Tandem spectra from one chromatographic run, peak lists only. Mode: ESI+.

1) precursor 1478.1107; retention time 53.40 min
> 718.881 5
> 719.912 6
> 720.769 79
> 732.724 6
> 733.826 5
> 734.797 12
> 746.846 7
> 758.781 100
> 759.820 6
> 772.822 18
> 941.867 7
> 1419.539 6

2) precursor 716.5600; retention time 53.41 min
> 184.177 96
> 573.743 15
> 574.736 87
> 575.722 100

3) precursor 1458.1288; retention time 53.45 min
> 308.282 8
> 720.827 12
> 737.997 6
> 739.127 9
> 742.931 10
> 744.797 7
> 758.812 6
> 882.913 77
> 883.857 100
> 970.339 5
> 1012.787 6
> 1329.323 17
> 1384.610 5
> 1440.417 5

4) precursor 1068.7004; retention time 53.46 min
> 466.363 5
> 546.849 6
> 564.695 19
> 582.738 8
> 635.468 4
> 749.464 14
> 863.680 16
> 905.555 5
> 907.113 5
> 976.970 4
> 977.705 37
> 1034.063 5
> 1037.144 55
> 1050.942 100

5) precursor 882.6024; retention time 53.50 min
> 283.346 89
> 284.147 10
> 308.173 100
> 327.392 10
> 376.747 8
> 600.509 9
> 793.118 9
> 806.935 10
> 810.728 8
> 822.779 46
> 823.946 8
> 864.177 14
> 864.924 20
> 866.066 13

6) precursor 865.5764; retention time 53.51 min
> 732.837 20
> 733.818 32
> 734.825 100

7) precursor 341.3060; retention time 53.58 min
> 83.118 37
> 95.126 100
> 103.086 7
> 109.137 75
> 121.160 7
> 123.152 70
> 135.122 11
> 137.142 42
> 139.170 8
> 165.169 15
> 167.156 7
> 265.332 47
> 299.340 9
> 323.383 33

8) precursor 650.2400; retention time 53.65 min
> 184.078 47
> 309.364 52
> 387.405 10
> 538.472 11
> 590.757 11
> 591.765 12
> 592.619 10
> 593.576 90
> 594.634 97
> 605.666 22
> 615.875 14
> 631.784 39
> 632.770 100
> 633.632 11

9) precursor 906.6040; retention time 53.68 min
> 360.865 10
> 451.421 10
> 551.015 44
> 618.981 10
> 630.029 28
> 651.438 13
> 668.600 11
> 689.812 11
> 695.251 12
> 715.233 12
> 743.687 13
> 790.120 10
> 813.007 36
> 889.762 100

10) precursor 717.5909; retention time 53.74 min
> 184.195 100
> 185.166 12
> 577.706 10
> 699.839 9
> 700.844 10

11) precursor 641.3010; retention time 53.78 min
> 340.106 30
> 622.967 5
> 623.812 18
> 624.427 100

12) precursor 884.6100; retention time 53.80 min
> 467.526 27
> 476.532 33
> 477.462 26
> 478.401 24
> 549.791 38
> 561.854 23
> 604.660 31
> 629.540 41
> 690.748 100
> 824.818 35
> 849.924 25
> 852.726 74
> 866.678 43
> 867.713 47

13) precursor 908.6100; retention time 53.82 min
> 584.770 100
> 641.039 6
> 680.632 6
> 714.761 18
> 722.856 10
> 723.971 8
> 729.961 8
> 746.877 12
> 835.062 8
> 838.656 14
> 850.921 15
> 873.042 7
> 890.868 7
> 891.869 24

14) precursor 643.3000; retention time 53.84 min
> 268.338 12
> 340.097 5
> 341.144 5
> 342.210 10
> 624.934 7
> 626.351 100

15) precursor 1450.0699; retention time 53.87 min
> 690.673 25
> 692.802 22
> 716.867 53
> 717.939 79
> 718.859 22
> 732.551 65
> 733.712 42
> 747.739 21
> 758.809 100
> 759.829 75
> 760.980 36
> 915.916 50
> 917.000 20
> 1390.427 52

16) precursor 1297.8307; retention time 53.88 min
> 289.918 5
> 540.850 5
> 758.733 100
> 759.885 21
> 760.860 20
> 844.729 9
> 978.783 7
> 1006.981 6
> 1092.651 6
> 1134.454 5
> 1206.734 10
> 1217.188 10
> 1239.223 6
> 1280.570 5

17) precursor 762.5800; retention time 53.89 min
> 125.000 6
> 184.073 100
> 185.077 18
> 186.077 19

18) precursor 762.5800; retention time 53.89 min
> 184.148 98
> 185.105 23
> 186.083 24
> 187.133 8
> 577.704 100
> 621.709 9
> 719.706 4
> 744.826 5

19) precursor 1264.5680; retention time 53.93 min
> 336.183 87
> 416.178 73
> 506.579 100
> 656.277 72
> 758.893 48
> 760.011 71
> 769.774 38
> 779.531 40
> 827.349 92
> 925.037 61
> 956.376 39
> 993.414 39
> 1043.092 50
> 1140.658 57

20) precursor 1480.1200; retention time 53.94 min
> 720.825 85
> 721.801 84
> 722.799 15
> 734.834 14
> 735.825 12
> 758.822 89
> 759.810 100
> 760.817 25
> 772.844 13
> 773.820 16
> 903.859 5
> 904.912 6
> 942.890 7
> 1420.406 7

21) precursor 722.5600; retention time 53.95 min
> 184.164 100
> 185.157 20
> 597.711 23
> 598.696 11

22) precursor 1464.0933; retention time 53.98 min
> 704.801 11
> 705.834 21
> 706.757 46
> 720.750 8
> 732.770 100
> 746.788 16
> 758.806 80
> 759.808 16
> 772.812 11
> 915.939 8
> 941.850 22
> 942.896 13
> 1405.459 8

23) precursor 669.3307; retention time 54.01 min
> 425.202 17
> 544.820 24
> 545.893 24
> 552.759 28
> 567.411 14
> 571.738 54
> 608.934 10
> 612.773 18
> 613.723 56
> 624.899 17
> 639.466 10
> 651.035 33
> 651.871 79
> 652.641 100

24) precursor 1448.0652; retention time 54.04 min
> 690.795 83
> 691.817 31
> 704.805 13
> 705.859 5
> 716.879 8
> 718.018 5
> 732.882 7
> 733.919 6
> 758.817 100
> 759.826 43
> 772.873 16
> 773.897 5
> 942.030 6
> 1389.583 5

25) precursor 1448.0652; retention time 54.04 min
> 690.768 84
> 704.837 15
> 714.889 9
> 716.003 6
> 716.835 4
> 732.876 16
> 733.812 9
> 758.882 100
> 759.974 4
> 772.822 15
> 941.942 12
> 1389.456 6

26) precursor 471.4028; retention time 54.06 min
> 99.007 12
> 99.107 6
> 106.918 8
> 107.034 21
> 117.018 67
> 135.029 100
> 147.174 6
> 180.064 6
> 186.189 7
> 198.059 7
> 258.089 6
> 321.936 8
> 367.143 6
> 415.130 19

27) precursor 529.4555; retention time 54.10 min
> 217.219 29
> 386.460 15
> 403.399 24
> 413.339 35
> 435.870 16
> 459.658 21
> 466.748 29
> 471.847 18
> 472.559 26
> 473.552 44
> 501.545 14
> 510.804 36
> 511.614 100
> 512.471 50

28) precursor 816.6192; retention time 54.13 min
> 629.765 8
> 630.744 14
> 631.773 100
> 758.917 21

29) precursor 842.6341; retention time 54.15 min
> 184.210 16
> 655.865 10
> 656.796 13
> 657.792 100
> 783.849 5
> 784.852 7
> 824.964 13

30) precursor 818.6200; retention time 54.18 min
> 184.094 100
> 184.835 5
> 633.783 16
> 760.893 8
> 800.875 17

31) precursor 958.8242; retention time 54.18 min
> 284.271 52
> 384.426 39
> 559.691 65
> 585.742 45
> 620.751 44
> 651.580 53
> 709.899 69
> 725.665 91
> 728.880 57
> 757.845 100
> 759.714 86
> 812.712 43
> 924.378 91
> 941.328 88

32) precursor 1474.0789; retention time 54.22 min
> 690.729 25
> 691.690 5
> 714.862 15
> 715.902 7
> 716.758 49
> 733.858 4
> 758.862 100
> 759.976 13
> 760.954 4
> 772.820 4
> 783.781 4
> 784.824 31
> 798.981 5
> 1415.438 5

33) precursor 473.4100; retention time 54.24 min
> 135.052 26
> 136.106 13
> 248.226 15
> 249.214 16
> 361.408 100
> 417.504 14
> 455.663 7

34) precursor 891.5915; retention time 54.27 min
> 631.919 18
> 758.928 12
> 759.853 30
> 760.814 100
> 761.858 4
> 873.910 5

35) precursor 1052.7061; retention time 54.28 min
> 269.308 16
> 548.731 31
> 566.661 5
> 710.915 5
> 872.958 8
> 890.812 9
> 1034.961 100

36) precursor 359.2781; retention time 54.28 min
> 119.093 6
> 129.164 7
> 135.013 82
> 197.136 9
> 247.246 100
> 257.861 6
> 267.336 12
> 281.088 5
> 342.372 11
> 346.986 4

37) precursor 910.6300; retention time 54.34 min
> 267.093 5
> 503.592 10
> 575.853 19
> 587.891 5
> 631.880 5
> 715.668 11
> 716.765 100
> 724.729 54
> 793.913 12
> 850.830 16
> 853.033 12
> 878.854 7
> 892.907 11
> 893.939 7

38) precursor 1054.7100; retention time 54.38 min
> 548.770 11
> 549.766 19
> 550.835 23
> 566.836 6
> 567.750 6
> 730.810 5
> 874.048 4
> 875.079 10
> 892.972 11
> 1023.096 14
> 1036.980 100

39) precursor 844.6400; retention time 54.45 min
> 184.093 99
> 185.152 21
> 246.249 9
> 557.682 9
> 603.616 10
> 659.930 100
> 661.883 10
> 758.801 44
> 759.896 52
> 784.772 9
> 785.730 24
> 786.800 47
> 826.935 63
> 828.192 11

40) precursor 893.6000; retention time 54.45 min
> 609.609 11
> 631.987 14
> 632.805 31
> 633.798 100
> 663.846 10
> 666.924 11
> 748.909 14
> 761.114 32
> 761.822 39
> 762.905 32
> 862.013 74
> 875.047 13
> 875.844 47
> 876.824 32

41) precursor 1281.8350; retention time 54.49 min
> 310.113 41
> 667.881 56
> 749.696 61
> 756.904 74
> 758.824 77
> 775.891 41
> 784.965 100
> 804.796 53
> 812.558 42
> 970.047 57
> 1085.556 52
> 1209.248 48
> 1263.480 42
> 1264.544 55

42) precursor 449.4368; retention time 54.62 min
> 123.126 22
> 137.182 29
> 151.174 33
> 169.150 31
> 179.223 28
> 183.227 32
> 197.215 37
> 211.232 40
> 225.271 71
> 239.283 76
> 253.302 69
> 267.335 100
> 291.366 31
> 393.472 73

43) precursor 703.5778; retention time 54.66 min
> 184.195 100
> 540.774 33
> 541.771 79
> 685.844 19

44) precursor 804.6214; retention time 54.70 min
> 184.136 100
> 184.950 7
> 246.077 7
> 504.710 5
> 559.910 7
> 605.868 24
> 618.825 14
> 619.823 83
> 621.589 8
> 744.817 7
> 745.729 50
> 746.853 40
> 786.950 41
> 787.878 5

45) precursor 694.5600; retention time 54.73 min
> 184.073 100
> 185.077 25
> 186.078 11

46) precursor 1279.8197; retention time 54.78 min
> 399.364 10
> 439.998 14
> 608.985 21
> 734.791 13
> 737.141 11
> 784.916 21
> 844.337 9
> 914.973 10
> 960.295 10
> 988.028 16
> 989.102 100
> 1109.206 26
> 1262.172 37
> 1263.094 11

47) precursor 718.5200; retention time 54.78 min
> 184.136 100
> 185.118 20
> 477.502 5
> 575.722 6
> 576.717 59
> 577.693 16

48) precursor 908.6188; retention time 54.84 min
> 308.230 69
> 520.625 43
> 648.815 49
> 662.575 54
> 673.495 56
> 805.629 42
> 808.814 47
> 819.033 61
> 832.846 86
> 833.972 66
> 848.818 97
> 850.996 76
> 890.895 54
> 892.035 100

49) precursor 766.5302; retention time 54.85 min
> 95.086 5
> 184.073 100
> 339.289 12
> 625.518 15

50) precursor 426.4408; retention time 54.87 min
> 85.054 5
> 173.215 8
> 197.780 18
> 206.130 5
> 230.290 9
> 243.184 6
> 322.713 6
> 342.104 7
> 366.659 9
> 381.709 8
> 391.468 10
> 395.864 6
> 408.653 60
> 409.460 100

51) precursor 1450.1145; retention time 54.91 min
> 692.775 100
> 693.775 40
> 706.746 12
> 758.773 77
> 759.779 36
> 772.795 14
> 773.820 6
> 941.954 11
> 943.003 6
> 1391.481 4
> 1392.506 6

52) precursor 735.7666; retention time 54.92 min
> 184.073 100
> 185.077 11
> 186.077 7
> 368.388 50
> 369.392 52

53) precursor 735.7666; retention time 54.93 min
> 184.137 100
> 184.970 14
> 186.048 10
> 350.420 9
> 370.900 5
> 376.321 4
> 718.833 16

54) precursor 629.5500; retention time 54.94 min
> 145.183 15
> 173.221 13
> 267.323 27
> 291.360 13
> 339.422 12
> 342.407 15
> 345.372 100
> 475.461 23
> 555.823 20
> 573.740 24
> 584.846 18
> 600.750 15
> 611.764 52
> 612.762 13

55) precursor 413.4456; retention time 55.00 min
> 171.163 23
> 213.247 17
> 247.302 13
> 259.321 18
> 263.201 14
> 299.350 12
> 311.786 18
> 358.244 29
> 369.896 100
> 371.402 14
> 376.689 14
> 381.674 12
> 394.663 50
> 395.686 98

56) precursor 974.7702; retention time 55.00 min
> 281.248 5
> 309.279 4
> 368.388 9
> 439.203 42
> 495.265 100
> 551.327 53
> 607.393 8

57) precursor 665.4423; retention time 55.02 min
> 383.464 10
> 524.628 12
> 553.783 11
> 604.880 5
> 607.691 14
> 608.647 77
> 609.602 100
> 619.917 8
> 620.860 8
> 629.539 19
> 630.923 14
> 646.822 38
> 647.895 54
> 648.758 17

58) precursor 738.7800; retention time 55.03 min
> 597.670 40
> 679.680 100
> 695.635 55
> 720.693 4

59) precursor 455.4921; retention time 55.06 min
> 100.076 13
> 114.091 63
> 115.095 17
> 135.080 7
> 336.364 13
> 337.366 55
> 339.375 9
> 351.718 6
> 353.397 36
> 355.376 19
> 394.399 8
> 395.407 100
> 399.136 13
> 425.455 7

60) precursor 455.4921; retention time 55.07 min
> 167.218 24
> 187.226 24
> 191.119 17
> 245.268 16
> 273.271 14
> 283.291 21
> 370.317 29
> 396.422 73
> 399.360 100
> 400.298 15
> 402.815 53
> 410.368 13
> 413.464 31
> 424.352 16

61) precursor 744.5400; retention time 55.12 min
> 184.088 21
> 185.063 6
> 601.733 8
> 602.736 13
> 603.704 100

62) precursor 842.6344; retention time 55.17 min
> 184.131 33
> 655.912 9
> 656.979 10
> 657.848 100
> 784.926 28

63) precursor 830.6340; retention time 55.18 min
> 184.123 91
> 184.805 9
> 575.667 25
> 644.898 10
> 645.903 100
> 647.744 22
> 732.893 8
> 743.906 14
> 758.913 5
> 770.873 5
> 771.763 94
> 772.933 33
> 812.896 25
> 814.108 6

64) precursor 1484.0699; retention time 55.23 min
> 95.085 14
> 103.042 6
> 135.116 7
> 184.073 100
> 352.121 6
> 571.240 6
> 601.517 65
> 921.868 6
> 960.623 7
> 1091.435 8
> 1207.208 7
> 1259.685 9
> 1269.676 6
> 1298.330 10

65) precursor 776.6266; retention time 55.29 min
> 125.000 7
> 184.073 100
> 185.077 27
> 186.077 25
> 187.081 6

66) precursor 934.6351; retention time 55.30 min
> 324.387 32
> 629.891 46
> 740.839 47
> 748.941 33
> 749.897 30
> 787.856 36
> 806.086 41
> 840.978 39
> 874.979 38
> 876.907 58
> 900.069 66
> 916.480 76
> 917.281 100
> 918.167 41

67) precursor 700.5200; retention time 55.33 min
> 335.366 14
> 336.386 21
> 337.369 14
> 364.403 71
> 365.400 100
> 366.376 45
> 390.421 8
> 391.403 12
> 392.410 7
> 681.763 15
> 682.734 31

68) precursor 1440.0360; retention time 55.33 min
> 90.047 4
> 154.082 4
> 184.073 100
> 185.077 10
> 186.077 6
> 577.412 4
> 605.535 4
> 906.102 5
> 1049.118 4
> 1164.723 4
> 1262.525 5
> 1268.394 13
> 1297.042 12
> 1335.746 4

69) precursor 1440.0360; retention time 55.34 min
> 364.388 13
> 601.697 100
> 698.689 29
> 719.927 7
> 720.837 7
> 742.728 84
> 964.993 12

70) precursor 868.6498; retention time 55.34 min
> 184.186 100
> 184.960 13
> 530.787 7
> 605.773 7
> 628.784 7
> 682.828 20
> 683.909 57
> 809.923 11
> 810.889 92
> 819.844 14
> 824.060 9
> 836.897 9
> 850.911 57
> 851.742 8

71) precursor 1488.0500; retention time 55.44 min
> 605.803 17
> 698.796 33
> 716.780 69
> 718.796 18
> 719.937 15
> 730.890 17
> 742.783 9
> 768.850 15
> 769.840 22
> 772.902 100
> 784.928 15
> 786.923 11
> 955.961 11
> 1013.096 15

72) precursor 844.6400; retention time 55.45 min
> 184.133 61
> 185.030 4
> 589.712 8
> 657.874 10
> 659.001 15
> 659.823 100
> 785.844 8
> 786.890 14
> 826.857 50

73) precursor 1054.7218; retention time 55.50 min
> 550.742 17
> 568.756 100
> 730.785 18
> 891.951 4
> 892.974 33
> 1036.987 4

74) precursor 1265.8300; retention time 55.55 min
> 310.384 85
> 563.486 75
> 635.538 40
> 785.134 79
> 830.907 78
> 974.734 42
> 1052.313 100
> 1116.418 60
> 1160.446 61
> 1184.193 45
> 1211.998 49
> 1234.338 44
> 1237.746 49
> 1248.192 45

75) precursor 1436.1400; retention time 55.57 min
> 716.798 7
> 717.926 11
> 718.840 100
> 719.810 18
> 720.889 4
> 732.847 16
> 901.935 8

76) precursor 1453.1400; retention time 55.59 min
> 718.002 6
> 718.850 100
> 719.830 39
> 732.850 13
> 733.884 5
> 734.838 63
> 735.834 26
> 748.845 15
> 749.838 4
> 917.924 9
> 1393.439 5

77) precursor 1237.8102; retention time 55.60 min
> 244.047 17
> 334.370 36
> 774.644 33
> 811.973 31
> 830.703 53
> 885.198 18
> 931.905 38
> 939.579 96
> 940.624 68
> 942.980 100
> 995.892 69
> 1052.688 59
> 1162.131 25
> 1202.337 24

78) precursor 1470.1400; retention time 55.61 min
> 734.841 93
> 735.813 100
> 736.784 21
> 748.842 13
> 749.827 16
> 917.932 5
> 918.916 7
> 1410.389 5

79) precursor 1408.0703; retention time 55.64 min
> 538.719 11
> 548.351 6
> 572.365 8
> 691.037 7
> 693.762 9
> 716.907 13
> 718.642 8
> 734.821 100
> 844.546 6
> 1093.467 13
> 1149.970 12
> 1300.521 9
> 1377.472 6
> 1403.903 7

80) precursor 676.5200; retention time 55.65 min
> 364.433 67
> 365.447 100
> 391.466 4
> 657.802 5
> 658.763 34

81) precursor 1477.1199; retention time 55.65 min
> 718.793 11
> 719.800 7
> 734.776 90
> 735.814 27
> 736.903 6
> 742.798 24
> 743.885 33
> 744.825 100
> 748.802 12
> 757.973 4
> 758.832 17
> 759.824 7
> 917.832 9
> 1419.548 6

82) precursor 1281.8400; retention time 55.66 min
> 398.168 25
> 425.209 26
> 652.599 19
> 667.025 32
> 744.716 100
> 756.662 24
> 911.614 26
> 917.039 29
> 945.162 18
> 1034.151 24
> 1053.606 25
> 1058.789 36
> 1225.477 30
> 1237.190 24

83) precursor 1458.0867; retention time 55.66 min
> 139.822 6
> 184.073 100
> 185.078 5
> 401.925 5
> 508.824 6
> 634.484 5
> 815.023 5
> 1128.700 5
> 1163.051 10
> 1247.415 6
> 1261.125 9
> 1268.712 6
> 1297.445 13
> 1299.173 13

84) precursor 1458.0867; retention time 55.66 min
> 575.783 17
> 601.800 43
> 716.833 41
> 718.926 15
> 719.900 25
> 720.851 31
> 721.998 36
> 722.914 15
> 730.959 13
> 734.829 100
> 735.873 20
> 737.986 25
> 742.822 56
> 751.872 13

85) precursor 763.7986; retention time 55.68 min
> 120.966 10
> 146.982 11
> 164.008 21
> 184.073 100
> 185.076 22
> 186.078 8
> 601.517 14
> 623.499 22
> 705.482 8

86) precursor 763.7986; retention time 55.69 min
> 184.159 19
> 185.148 4
> 384.310 7
> 577.777 6
> 578.747 9
> 579.731 48
> 623.750 100
> 624.901 6
> 705.731 51
> 706.849 4
> 721.685 50
> 722.740 7

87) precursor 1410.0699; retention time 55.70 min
> 690.902 19
> 692.762 66
> 718.778 100
> 724.695 20
> 733.020 25
> 734.864 56
> 735.869 47
> 736.855 45
> 858.908 51
> 859.868 57
> 901.562 31
> 1266.935 17
> 1336.416 33
> 1351.615 16

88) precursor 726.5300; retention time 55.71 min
> 335.406 12
> 336.396 16
> 337.350 8
> 390.473 73
> 391.447 100
> 392.448 45
> 707.755 14
> 708.773 19

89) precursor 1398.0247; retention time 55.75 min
> 311.381 5
> 335.353 6
> 390.419 42
> 533.726 5
> 583.681 13
> 674.732 52
> 724.073 15
> 724.754 100
> 923.054 17
> 947.106 19

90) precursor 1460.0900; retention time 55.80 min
> 716.777 12
> 717.879 6
> 718.802 100
> 732.812 17
> 734.984 5
> 735.876 6
> 742.078 6
> 742.809 81
> 743.799 10
> 744.948 12
> 757.045 9
> 901.687 6
> 925.965 8
> 1401.653 8

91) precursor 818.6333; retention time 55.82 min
> 184.239 7
> 631.931 13
> 632.823 18
> 633.838 100
> 760.871 11
> 800.953 5

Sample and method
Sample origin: Homo sapiens
Mass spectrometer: LTQ Orbitrap Velos
Sample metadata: treatment: mock infection; time: 0 h; material: primary human airway epithelial cells; method: lipidomics LC-MS/MS positive mode, HSS T3 column, LTQ Orbitrap Velos
Study: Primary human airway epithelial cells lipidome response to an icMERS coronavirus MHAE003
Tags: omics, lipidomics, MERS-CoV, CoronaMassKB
